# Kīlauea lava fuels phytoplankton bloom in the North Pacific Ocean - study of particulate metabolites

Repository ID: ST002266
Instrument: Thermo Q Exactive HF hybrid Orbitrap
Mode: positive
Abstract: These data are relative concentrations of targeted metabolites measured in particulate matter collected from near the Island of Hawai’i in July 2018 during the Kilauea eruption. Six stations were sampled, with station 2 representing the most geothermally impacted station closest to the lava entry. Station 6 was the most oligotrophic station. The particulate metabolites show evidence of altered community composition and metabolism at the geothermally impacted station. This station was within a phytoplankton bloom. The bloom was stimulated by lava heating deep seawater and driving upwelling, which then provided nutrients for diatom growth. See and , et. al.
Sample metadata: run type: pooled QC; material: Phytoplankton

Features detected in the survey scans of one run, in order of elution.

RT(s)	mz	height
649	196.550	4.7e4
649	303.884	9.5e4
649	141.984	8.4e4
649	133.033	3.8e4
650	124.041	1.5e5
650	188.563	1.4e5
650	122.538	5.2e4
650	95.050	1.3e5
651	102.041	8.4e4
651	144.994	4.6e4
651	102.028	9.6e4
651	144.970	5.3e4
651	110.013	4.0e4
651	139.007	3.9e4
652	209.037	5.1e4
653	304.690	3.9e4
653	115.060	3.9e4
654	156.991	2.2e5
654	188.563	1.6e5
654	90.009	3.9e4
655	156.991	2.5e5
655	278.910	9.4e4
656	124.041	1.3e5
656	102.028	7.9e4
656	111.021	6.6e5
656	334.872	3.9e4
657	222.575	6.1e4
657	123.548	4.7e4
657	124.544	4.0e5
658	91.055	5.5e5
658	358.201	2.4e5
658	156.991	2.1e5
658	111.538	5.6e4
658	330.170	4.5e4
658	397.096	4.3e4
658	190.050	2.3e5
658	335.126	2.1e5
658	205.086	1.9e5
658	169.009	5.8e4
658	121.029	5.2e4
658	343.097	5.2e4
658	307.911	1.1e5
658	438.379	6.6e4
659	394.353	8.9e4
660	156.991	2.0e5
660	355.282	4.8e4
660	169.009	5.5e4
660	519.220	4.6e4
661	131.035	4.8e4
661	156.991	1.9e5
661	554.257	5.7e4
661	350.327	5.1e4
662	122.557	4.7e4
662	102.028	8.1e4
664	102.026	5.9e4
664	330.337	1.0e5
664	324.843	7.9e4
664	111.538	3.9e4
665	102.027	6.9e4
665	156.991	2.3e5
665	188.563	1.4e5
665	102.041	1.0e5
665	122.557	6.0e4
665	144.994	5.6e4
665	110.028	4.1e4
666	144.971	4.4e4
666	122.538	4.4e4
666	131.035	5.3e4
668	156.991	2.8e5
668	125.045	4.8e4
669	214.983	4.8e4
670	90.009	4.0e4
671	102.092	7.5e4
671	131.035	6.2e4
672	169.009	6.5e4
672	200.991	4.6e4
673	111.021	7.7e5
673	156.991	3.1e5
673	214.986	8.2e4
673	222.577	5.5e4
674	102.041	8.4e4
674	144.994	4.5e4
674	122.556	4.6e4
675	111.021	8.3e5
675	340.816	5.7e4
675	535.839	9.5e4
675	228.933	9.2e4
675	299.258	7.3e4
675	170.469	5.1e4
676	102.092	7.1e4
676	214.983	4.1e4
676	156.991	4.3e5
676	303.884	1.7e5
676	141.984	1.0e5
676	494.812	8.8e4
676	131.035	4.3e4
677	111.538	4.0e4
677	317.940	6.2e4
677	188.563	1.1e5
679	131.035	3.9e4
